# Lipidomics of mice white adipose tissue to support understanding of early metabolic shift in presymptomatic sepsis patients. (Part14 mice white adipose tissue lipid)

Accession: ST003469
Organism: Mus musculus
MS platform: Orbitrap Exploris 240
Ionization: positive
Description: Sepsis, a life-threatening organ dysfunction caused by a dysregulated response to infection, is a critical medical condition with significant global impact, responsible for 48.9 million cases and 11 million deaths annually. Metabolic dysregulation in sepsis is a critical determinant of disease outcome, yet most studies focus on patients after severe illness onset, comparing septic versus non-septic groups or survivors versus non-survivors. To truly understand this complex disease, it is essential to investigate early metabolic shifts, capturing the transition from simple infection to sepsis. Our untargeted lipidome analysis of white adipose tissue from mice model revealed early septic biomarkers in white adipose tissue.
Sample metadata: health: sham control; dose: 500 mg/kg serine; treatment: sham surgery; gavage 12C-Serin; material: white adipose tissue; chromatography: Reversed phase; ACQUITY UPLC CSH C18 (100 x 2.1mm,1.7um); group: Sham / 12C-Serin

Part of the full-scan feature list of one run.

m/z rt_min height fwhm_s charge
998.289 8.24 6.2e5 4 -
752.607 8.26 4.6e6 9 -
745.152 8.26 4.5e6 5 -
786.592 8.26 1.3e6 12 -
822.190 8.26 1.3e6 7 -
810.601 8.26 1.3e6 10 1
746.259 8.26 8.6e5 33 -
1001.273 8.26 7.1e5 7 -
1225.195 8.28 9.6e5 9 1
1207.183 8.28 5.4e5 7 -
1220.199 8.29 3.5e6 9 1
224.128 8.29 9.5e5 138 -
705.213 8.29 8.9e5 9 -
762.203 8.30 1.4e6 10 1
1192.166 8.30 1.1e6 9 1
767.579 8.30 6.3e5 8 -
1164.137 8.31 5.9e6 8 1
989.216 8.31 8.3e5 18 -
1000.274 8.31 6.9e5 10 -
1208.181 8.31 6.0e5 7 1
741.195 8.32 7.4e6 8 -
742.196 8.32 5.8e6 8 1
554.176 8.32 9.2e5 81 -
360.363 8.32 6.8e5 135 -
738.504 8.32 6.2e5 6 1
1105.171 8.33 5.0e6 9 1
1104.170 8.33 4.3e6 9 -
986.221 8.33 1.7e6 15 1
766.574 8.33 1.1e6 9 -
724.272 8.33 5.2e5 6 -
1042.280 8.33 5.2e5 21 -
804.265 8.34 6.0e6 7 1
1133.201 8.34 8.0e5 7 1
941.285 8.34 7.1e5 7 1
1196.164 8.34 7.0e5 7 -
722.273 8.34 6.0e5 8 -
803.250 8.34 5.5e5 4 -
1132.200 8.34 5.4e5 9 -
781.188 8.35 1.3e6 9 1
1160.232 8.35 1.2e6 8 1
1109.168 8.35 1.1e6 8 1
748.528 8.37 4.4e6 10 1
797.162 8.38 1.5e6 10 1
966.280 8.38 1.4e6 7 1
985.236 8.38 1.0e6 12 -
832.295 8.38 9.2e5 8 1
984.236 8.39 9.7e5 12 -
646.275 8.39 6.0e5 7 1
669.155 8.39 5.8e5 10 -
988.215 8.40 1.1e6 17 -
968.260 8.42 1.7e6 10 1
728.266 8.42 1.1e6 7 1
940.230 8.42 8.2e5 11 -
916.204 8.42 6.1e5 10 -
804.226 8.44 1.3e6 8 1
941.230 8.45 6.5e5 12 1
730.266 8.45 5.3e5 9 -
836.197 8.50 2.0e6 14 1
611.465 8.50 1.0e6 8 1
864.230 8.50 7.3e5 9 -
865.231 8.50 7.1e5 9 1
606.509 8.53 2.5e6 9 1
627.439 8.54 7.0e5 8 -
702.213 8.56 1.8e6 6 1
796.585 8.56 5.2e5 11 1
973.165 8.56 5.1e5 9 1
854.244 8.57 9.6e5 9 -
764.520 8.57 6.3e5 10 1
1028.225 8.57 5.2e5 7 1
1044.204 8.59 1.6e6 9 1
596.169 8.63 4.1e6 8 1
1062.216 8.63 1.0e6 16 1
982.185 8.75 5.5e6 9 1
1010.216 8.75 4.9e6 9 1
996.200 8.75 2.8e6 9 1
975.083 8.75 1.2e6 9 1
704.231 8.77 1.4e6 14 1
890.234 8.77 6.8e5 9 1
910.218 8.78 4.0e6 12 1
852.233 8.78 3.1e6 8 -
1074.287 8.78 2.8e6 9 1
875.182 8.78 2.8e6 9 1
854.229 8.78 2.2e6 12 -
856.228 8.78 5.2e5 12 1
817.192 8.78 5.0e5 11 -
728.266 8.79 1.5e6 13 1
880.261 8.79 1.2e6 11 1
938.247 8.79 1.0e6 11 1
768.591 8.79 8.7e5 11 -
1240.154 8.79 5.8e5 9 -
889.233 8.80 7.0e5 9 -
855.229 8.83 9.8e5 12 -
909.296 8.84 5.1e5 11 1
711.566 8.88 5.1e5 9 1
760.201 8.90 2.5e6 9 1
743.173 8.90 5.8e5 8 -
772.585 8.92 3.3e6 11 1
1148.306 8.92 1.4e6 11 1
1088.145 8.97 5.7e5 10 -
1238.156 8.98 5.0e5 9 1
1149.216 8.99 1.6e6 10 -
1132.201 9.00 4.7e6 10 1
660.556 9.00 1.5e6 7 1
674.572 9.00 8.3e5 7 1
1130.186 9.00 6.1e5 9 1
1089.143 9.00 5.8e5 9 1
1087.144 9.00 5.0e5 9 -
653.454 9.01 2.4e6 8 1
1160.233 9.02 7.2e6 12 1
1146.217 9.02 2.0e6 10 1
1150.215 9.02 9.0e5 10 -
1127.099 9.02 8.4e5 8 1
1125.100 9.02 7.2e5 10 1
637.480 9.03 3.8e6 8 1
724.528 9.07 5.9e6 9 1
810.601 9.08 8.7e5 12 1
947.178 9.12 1.7e6 8 1
954.154 9.12 1.0e6 11 1
954.281 9.13 4.7e6 10 1
982.312 9.13 3.5e6 9 1
801.162 9.13 1.9e6 9 1
1073.236 9.13 1.9e6 14 -
886.342 9.13 1.6e6 8 1
908.239 9.13 1.3e6 9 -
714.250 9.14 6.3e6 8 1
968.296 9.14 2.4e6 9 1
909.227 9.14 2.3e6 9 -
931.203 9.14 2.0e6 8 1
1075.289 9.14 1.5e6 9 1
731.606 9.14 1.4e6 10 1
1086.250 9.14 9.9e5 12 1
910.222 9.15 3.2e6 11 1
834.601 9.15 1.6e6 11 1
1075.230 9.15 9.3e5 15 -
1072.234 9.17 2.0e6 15 -
914.216 9.17 5.1e5 9 1
1076.227 9.19 5.3e5 14 1
1100.266 9.20 2.9e6 13 1
744.590 9.20 7.4e5 12 1
1074.231 9.21 1.6e6 14 -
750.543 9.22 9.4e5 16 1
654.211 9.24 1.2e6 9 1
804.224 9.24 5.1e5 14 1
734.569 9.28 8.3e6 12 1
546.488 9.29 6.0e5 9 1
594.244 9.31 7.3e6 9 1
490.426 9.31 6.1e5 8 1
950.249 9.33 1.0e6 8 1
922.218 9.33 7.1e5 9 1
1194.818 9.42 8.3e5 9 1
822.203 9.42 7.8e5 9 1
760.238 9.45 3.6e6 13 1
1132.201 9.49 1.4e6 13 1
1136.195 9.49 5.4e5 9 1
890.282 9.50 1.1e6 10 1
1149.306 9.50 9.0e5 10 -
700.527 9.52 1.2e6 10 1
1147.217 9.53 5.9e5 17 1
1161.233 9.54 4.4e6 9 1
1160.232 9.54 3.6e6 9 -
1148.304 9.54 7.1e5 3 -
1150.303 9.54 6.6e5 9 1
805.255 9.54 5.8e5 5 -
985.238 9.55 1.6e6 13 1
1074.288 9.55 1.3e6 11 -
683.543 9.55 5.1e5 10 -
818.359 9.56 4.8e6 10 1
861.331 9.56 3.8e6 9 -
893.212 9.56 3.6e6 12 -
839.210 9.56 2.9e6 10 1
957.280 9.56 1.7e6 14 -
868.265 9.56 1.2e6 10 -
759.223 9.56 8.2e5 4 -
1078.284 9.56 7.9e5 11 -
1077.286 9.56 7.2e5 13 -
308.026 9.56 6.6e5 8 -
225.043 9.56 6.5e5 8 -
416.037 9.56 5.3e5 10 -
357.067 9.56 5.1e5 8 -
892.213 9.57 3.8e6 13 -
832.294 9.57 1.2e6 10 1
908.240 9.57 9.1e5 12 -
285.010 9.57 8.4e5 6 -
894.301 9.57 7.5e5 21 -
950.178 9.58 1.3e6 10 1
682.541 9.58 1.3e6 10 -
819.150 9.58 1.3e6 9 -
445.120 9.58 1.1e6 11 -
204.823 9.58 7.9e5 9 -
730.537 9.58 6.2e5 6 -
205.072 9.58 5.9e5 10 -
204.567 9.58 5.6e5 10 -
555.177 9.58 5.3e5 103 -
205.322 9.58 5.0e5 8 -
741.195 9.59 7.7e6 8 1
982.311 9.59 6.9e6 11 -
983.312 9.59 6.9e6 10 1
864.266 9.59 5.7e6 8 1
819.178 9.59 4.3e6 9 1
819.381 9.59 4.2e6 9 1
954.282 9.59 3.7e6 14 -
862.328 9.59 3.6e6 8 1
819.199 9.59 3.5e6 8 1
203.086 9.59 2.6e6 8 -
359.029 9.59 2.4e6 9 1
947.179 9.59 1.7e6 13 -
859.306 9.59 1.6e6 10 -
503.107 9.59 1.6e6 7 1
984.238 9.59 1.4e6 16 -
204.573 9.59 1.1e6 9 -
415.037 9.59 8.6e5 10 -
823.223 9.59 7.7e5 6 -
844.293 9.59 7.1e5 6 -
283.030 9.59 6.0e5 8 -
227.449 9.59 5.7e5 11 -
205.067 9.59 5.4e5 6 -
1118.280 9.59 5.3e5 7 -
860.329 9.60 5.7e6 9 -
955.283 9.60 3.7e6 13 1
355.070 9.60 2.6e6 10 1
968.296 9.60 2.1e6 12 -
969.298 9.60 2.1e6 12 1
429.089 9.60 1.2e6 8 -
281.051 9.60 7.6e5 6 -
891.212 9.61 4.4e6 13 -
299.062 9.61 3.5e6 10 1
801.162 9.61 3.2e6 13 1
931.197 9.61 2.5e6 14 1
909.233 9.61 1.2e6 10 -
958.278 9.61 1.2e6 8 -
268.978 9.61 1.1e6 8 -
758.222 9.61 9.4e5 9 1
834.294 9.61 8.2e5 7 -
845.292 9.62 2.0e6 10 -
910.226 9.62 1.6e6 9 1
803.257 9.62 1.2e6 3 1
729.123 9.62 5.5e5 6 -
430.089 9.62 5.5e5 8 -
762.592 9.64 2.1e6 12 -
948.178 9.64 1.8e6 13 1
1063.216 9.64 6.5e5 14 -
1104.252 9.64 6.4e5 6 -
1046.203 9.65 5.7e6 11 -
1103.265 9.65 1.0e6 13 -
965.230 9.65 6.7e5 9 -
983.244 9.66 5.9e5 9 -
1064.214 9.67 5.4e5 14 1
1000.268 9.68 5.6e6 10 1
1044.204 9.68 5.4e6 14 -
1028.173 9.68 2.2e6 19 -
1100.266 9.68 1.9e6 12 1
1056.331 9.68 1.1e6 10 1
875.181 9.68 8.6e5 10 1
1028.297 9.68 6.5e5 6 1
966.231 9.68 5.4e5 10 -
936.306 9.69 2.8e6 8 1
1030.170 9.69 2.0e6 20 1
901.183 9.69 8.3e5 9 -
1029.173 9.71 1.9e6 20 -
521.512 9.75 8.3e5 10 1
560.501 9.78 1.1e6 8 1
582.509 9.78 1.1e6 10 -
1005.255 9.79 8.5e5 17 -
538.519 9.80 3.2e6 10 1
1132.201 9.80 2.3e6 8 1
520.509 9.80 2.2e6 10 -
611.609 9.80 9.1e5 10 1
1146.215 9.81 1.1e6 9 1
1179.190 9.81 6.6e5 14 1
1160.232 9.82 3.3e6 10 1
952.300 9.85 8.5e5 10 1
1006.246 9.85 5.2e5 10 1
792.553 9.86 3.3e6 9 1
907.243 9.86 9.2e5 9 1
786.601 9.89 6.6e6 14 1
878.161 9.89 4.7e6 10 1
900.141 9.89 4.6e6 10 -
899.139 9.89 4.1e6 10 -
940.232 9.89 3.1e6 10 -
203.086 9.89 8.4e5 12 -
1166.134 9.89 7.3e5 9 1
1084.235 9.89 6.2e5 10 1
1164.136 9.89 5.9e5 9 1
1198.221 9.89 5.1e5 10 -
877.160 9.90 4.6e6 12 -
901.137 9.90 4.4e6 10 1
896.278 9.90 8.6e5 9 -
1194.220 9.90 7.5e5 12 1
917.115 9.91 6.9e6 11 1
895.072 9.91 1.3e6 9 1
862.253 9.91 1.1e6 12 1
895.095 9.91 1.0e6 9 -
896.093 9.91 1.0e6 9 1
896.301 9.91 9.6e5 10 1
930.267 9.91 7.0e5 12 -
203.081 9.91 6.5e5 7 -
916.117 9.92 7.1e6 10 -
920.203 9.92 2.3e6 10 1
908.196 9.92 8.8e5 11 -
909.199 9.92 8.6e5 10 -
841.215 9.92 8.5e5 8 -
912.213 9.92 5.5e5 20 -
941.234 9.93 1.2e6 11 1
1196.217 9.93 9.4e5 12 1
939.233 9.94 5.1e6 12 -
1256.188 9.95 5.1e5 33 1
836.616 9.98 8.4e5 11 1
1072.233 9.99 2.9e6 8 1
1086.244 9.99 9.9e5 15 1
1065.134 9.99 5.5e5 9 1
594.244 9.99 5.5e5 9 -
815.214 10.01 4.3e6 9 1
852.250 10.01 3.1e6 79 -
1100.266 10.01 2.5e6 11 1
1104.263 10.01 1.0e6 11 1
854.249 10.01 9.4e5 14 1
582.509 10.04 2.9e6 9 1
1103.266 10.04 1.5e6 11 -
820.205 10.04 5.1e5 16 -
587.465 10.05 1.1e6 10 1
603.439 10.05 7.5e5 9 1
936.306 10.07 1.4e6 13 1
878.242 10.10 6.2e5 11 1
1008.204 10.10 5.1e5 5 1
1133.200 10.12 5.0e5 10 -
1002.247 10.13 4.3e6 12 1
764.234 10.14 6.5e5 12 1
1023.176 10.14 5.1e5 10 -
760.238 10.15 4.8e6 12 1
1025.177 10.15 5.3e5 10 -
1058.312 10.16 2.3e6 12 1
1046.290 10.18 8.9e5 13 1
955.288 10.19 6.7e5 8 1
971.207 10.20 7.5e5 12 -
550.218 10.20 5.1e5 7 1
1040.300 10.21 6.6e6 10 -
1026.284 10.21 6.2e6 10 -
1042.299 10.21 5.8e6 10 1
1029.284 10.21 3.7e6 10 1
967.211 10.21 1.9e6 10 1
1076.293 10.21 6.7e5 11 -
1011.252 10.22 2.0e6 7 -
1001.260 10.22 8.7e5 9 -
1010.252 10.24 1.6e6 5 -
998.245 10.24 9.1e5 6 1
1027.285 10.25 6.3e6 10 1
1041.300 10.25 6.0e6 11 -
989.184 10.25 1.3e6 12 -
1075.298 10.25 6.7e5 10 -
1074.296 10.25 6.1e5 12 -
1025.260 10.25 5.4e5 9 -
1077.294 10.25 5.1e5 10 -
1005.166 10.26 5.5e6 11 1
991.184 10.26 2.3e6 10 1
969.209 10.26 1.8e6 10 1
1000.258 10.26 9.6e5 9 -
808.583 10.28 3.0e6 10 1
990.190 10.28 1.8e6 11 -
870.553 10.29 6.2e5 10 1
786.505 10.31 8.8e5 10 -
786.524 10.31 6.3e5 10 1
1060.236 10.33 5.5e5 12 1
658.541 10.34 1.1e6 12 1
1067.132 10.34 5.9e5 8 -
1072.234 10.36 6.1e6 9 1
718.539 10.36 1.8e6 10 1
722.529 10.36 8.3e5 14 -
1086.250 10.37 2.5e6 9 1
636.557 10.37 2.1e6 7 1
708.512 10.37 1.7e6 16 1
1070.219 10.37 8.7e5 5 1
814.622 10.37 5.7e5 9 -
613.480 10.38 6.9e6 8 1
629.454 10.38 4.6e6 8 1
650.572 10.38 1.1e6 6 1
573.488 10.38 7.6e5 7 1
1065.134 10.38 6.8e5 10 1
1203.974 10.38 5.1e5 5 1
728.229 10.39 5.0e6 10 1
1106.261 10.40 9.6e5 10 1
812.616 10.41 4.4e6 10 1
1150.305 10.41 6.9e5 12 -
591.499 10.42 7.3e5 8 -
802.284 10.43 3.3e6 7 1
760.238 10.43 2.8e6 11 -
1133.202 10.43 1.3e6 5 -
1132.201 10.43 1.2e6 6 -
955.283 10.43 9.0e5 4 -
796.182 10.44 5.8e5 3 -
1104.171 10.45 6.7e6 9 1
876.267 10.45 4.5e6 6 1
762.236 10.45 1.9e6 10 1
985.310 10.45 1.2e6 6 -
775.162 10.45 8.4e5 3 -
1148.218 10.45 7.3e5 5 -
930.249 10.45 7.1e5 3 -
795.183 10.45 6.2e5 5 -
1160.232 10.46 4.5e6 8 -
804.284 10.46 2.8e6 6 -
1134.199 10.46 1.4e6 5 -
